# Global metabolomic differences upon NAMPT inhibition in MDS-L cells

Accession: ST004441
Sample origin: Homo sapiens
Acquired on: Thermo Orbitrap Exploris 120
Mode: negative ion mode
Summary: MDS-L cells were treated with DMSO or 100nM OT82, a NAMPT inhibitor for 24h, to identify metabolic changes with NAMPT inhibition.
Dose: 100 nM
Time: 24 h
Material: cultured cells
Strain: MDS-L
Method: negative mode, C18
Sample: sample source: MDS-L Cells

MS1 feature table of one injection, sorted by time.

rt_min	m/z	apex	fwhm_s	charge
2.51	199.098	6.3e4	4	-
2.51	126.936	6.2e4	26	-
2.51	153.869	4.9e4	5	-
2.51	128.942	4.6e4	2	-
2.51	141.924	4.4e4	3	-
2.51	633.459	3.9e4	4	-
2.51	343.177	3.9e4	8	-
2.51	155.035	3.7e4	5	-
2.51	271.228	4.1e5	2	1
2.51	117.056	6.8e4	20	-
2.51	185.045	5.5e4	5	-
2.51	171.030	4.1e4	6	-
2.51	601.523	4.0e4	1	-
2.51	457.258	3.2e4	3	-
2.51	555.481	1.2e5	3	1
2.51	155.071	5.0e4	4	-
2.51	612.331	4.8e4	5	-
2.51	242.176	3.6e4	1	-
2.51	96.020	3.3e4	4	-
2.52	366.222	4.3e5	4	-
2.52	225.186	2.8e5	3	1
2.52	85.030	9.0e4	5	-
2.52	100.926	4.5e4	3	-
2.52	229.145	3.5e4	7	-
2.52	307.189	3.5e4	1	-
2.52	303.145	3.2e4	2	-
2.52	203.056	6.8e4	16	-
2.52	285.134	5.2e4	2	-
2.52	249.078	4.5e4	5	-
2.53	248.973	4.1e4	1	-
2.53	329.124	3.0e4	2	-
2.53	544.484	8.2e4	2	-
2.53	227.129	4.8e4	7	-
2.53	687.579	4.5e4	5	-
2.53	143.021	3.5e4	5	-
2.53	760.512	3.4e4	2	-
2.54	564.344	3.2e5	1	1
2.54	301.217	1.0e5	2	-
2.54	160.868	5.2e4	10	-
2.54	169.087	4.4e4	7	-
2.54	542.301	4.2e4	2	-
2.54	679.546	3.7e4	2	-
2.54	87.009	2.9e5	24	-
2.55	239.060	2.6e5	2	-
2.55	223.028	1.2e5	2	-
2.55	497.093	5.2e4	1	-
2.55	299.114	4.5e4	4	-
2.55	536.406	3.9e4	5	-
2.55	240.059	3.6e4	1	-
2.55	168.034	5.5e4	4	-
2.55	242.176	5.1e4	3	-
2.55	395.293	5.1e4	3	-
2.55	481.302	5.1e4	17	-
2.55	487.268	5.0e4	10	-
2.55	671.351	3.5e4	2	-
2.56	408.268	9.9e4	1	-
2.56	793.579	5.7e4	6	-
2.56	557.497	4.8e4	3	-
2.56	344.170	3.8e4	4	-
2.56	255.197	3.8e4	1	-
2.56	113.061	3.7e4	6	-
2.56	721.501	3.6e4	2	-
2.56	543.481	2.1e5	2	-
2.56	214.189	8.3e4	2	-
2.56	383.317	6.3e4	2	-
2.56	201.113	5.7e4	7	-
2.56	472.257	5.7e4	2	-
2.56	298.247	4.8e4	3	-
2.56	271.082	4.5e4	7	-
2.56	445.247	4.3e4	4	-
2.56	117.020	4.1e4	2	-
2.56	779.571	3.9e4	5	-
2.56	149.945	3.9e4	4	-
2.56	210.044	3.1e4	2	-
2.57	99.926	2.9e5	9	-
2.57	366.222	2.7e5	2	-
2.57	321.211	6.1e4	14	-
2.57	138.860	5.3e4	7	-
2.57	115.004	5.0e4	17	-
2.57	218.852	4.2e4	6	-
2.57	128.933	4.1e4	8	-
2.57	173.118	3.9e4	5	-
2.57	337.236	3.9e4	6	-
2.57	116.947	3.6e4	3	-
2.57	716.523	6.2e4	7	-
2.57	249.985	6.0e4	3	-
2.57	301.093	4.1e4	3	-
2.57	213.113	3.8e4	2	-
2.57	369.267	3.8e4	4	-
2.58	339.290	1.4e5	2	1
2.58	159.030	6.6e4	12	-
2.58	137.024	4.4e4	2	-
2.58	248.973	3.9e4	1	-
2.58	389.182	2.9e4	2	-
2.58	426.188	8.2e4	2	-
2.58	199.098	5.1e4	5	-
2.58	183.066	4.6e4	11	-
2.58	678.451	3.8e4	1	-
2.58	571.326	3.0e4	4	-
2.59	385.100	6.4e4	1	-
2.59	66.018	5.1e4	9	-
2.59	317.124	4.8e4	13	-
2.59	678.553	3.9e4	8	-
2.59	122.024	3.7e4	6	-
2.59	272.971	3.4e4	3	-
2.59	201.041	3.2e4	3	-
2.59	469.293	1.2e5	1	-
2.59	325.079	9.0e4	1	-
2.59	345.155	4.7e4	2	-
2.59	513.355	4.4e4	4	-
2.59	760.513	4.0e4	2	-
2.60	678.297	1.2e5	1	1
2.60	187.098	9.3e4	7	-
2.60	590.338	8.1e4	5	-
2.60	679.547	5.0e4	5	-
2.60	155.035	4.4e4	4	-
2.60	71.014	4.3e4	24	-
2.60	399.252	4.2e4	5	-
2.60	225.113	3.6e4	3	-
2.60	95.952	3.5e4	4	-
2.60	82.029	3.2e4	2	-
2.60	698.286	4.0e5	2	1
2.60	612.331	5.8e4	4	-
2.60	585.360	5.0e4	2	-
2.60	135.043	4.8e4	8	-
2.60	136.991	4.4e4	17	-
2.60	393.313	3.7e4	4	-
2.60	134.047	3.6e4	2	-
2.60	83.050	3.3e4	6	-
2.60	185.045	6.1e4	8	-
2.60	251.202	4.8e4	2	-
2.60	168.034	4.1e4	3	-
2.61	137.036	1.1e5	15	-
2.61	408.269	9.3e4	7	-
2.61	657.529	8.2e4	1	-
2.61	788.545	5.3e4	7	-
2.61	99.045	4.6e4	3	-
2.61	303.109	4.2e4	2	-
2.61	189.077	3.4e4	4	-
2.61	122.976	4.2e4	15	-
2.61	288.778	4.2e4	9	-
2.61	113.024	4.0e4	10	-
2.61	116.963	3.3e4	4	-
2.62	750.545	5.2e4	2	-
2.62	212.979	5.0e4	10	-
2.62	569.497	4.3e4	2	-
2.62	329.161	4.2e4	2	-
2.62	171.030	3.5e4	1	-
2.62	445.248	3.4e4	2	-
2.62	595.371	3.2e4	4	-
2.62	491.191	3.0e4	3	-
2.62	913.577	2.9e4	2	-
2.62	100.926	4.4e4	8	-
2.62	141.924	4.2e4	5	-
2.62	143.108	3.5e4	6	-
2.62	472.257	3.3e4	1	-
2.63	165.056	3.4e4	2	-
2.63	68.014	2.1e5	2	-
2.63	66.010	2.0e5	1	-
2.63	285.244	1.7e5	4	1
2.63	117.020	1.0e5	1	-
2.63	171.067	9.6e4	3	-
2.63	69.009	7.9e4	4	-
2.63	489.269	5.2e4	7	-
2.63	96.009	4.3e4	4	-
2.64	239.202	1.3e5	3	-
2.64	227.074	3.9e4	5	-
2.64	136.863	1.5e5	7	-
2.64	157.087	1.0e5	4	-
2.64	299.259	8.6e4	2	-
2.64	369.259	6.3e4	10	-
2.64	495.318	5.0e4	6	-
2.64	779.570	4.3e4	4	-
2.64	355.285	4.2e4	1	-
2.64	257.140	4.2e4	9	-
2.64	269.212	3.7e4	4	-
2.64	213.113	3.7e4	5	-
2.64	329.124	3.5e4	2	-
2.64	313.129	3.1e4	6	-
2.64	223.028	3.1e4	2	-
2.65	161.914	3.5e5	16	-
2.65	221.082	5.1e4	6	-
2.65	116.945	4.4e4	9	-
2.65	116.907	3.5e4	2	-
2.65	571.513	7.7e4	2	-
2.65	248.973	4.8e4	32	-
2.65	790.560	4.1e4	2	-
2.65	117.020	3.6e4	2	-
2.65	395.293	3.5e4	6	-
2.65	246.107	3.4e4	8	-
2.65	181.018	2.9e4	2	-
2.66	241.217	2.6e5	2	1
2.66	180.034	1.6e5	21	-
2.66	429.214	1.1e5	1	-
2.66	339.233	1.0e5	2	-
2.66	243.124	6.8e4	2	-
2.66	479.356	5.1e4	9	-
2.66	618.485	4.9e4	15	-
2.66	249.078	4.7e4	6	-
2.66	433.335	4.6e4	2	-
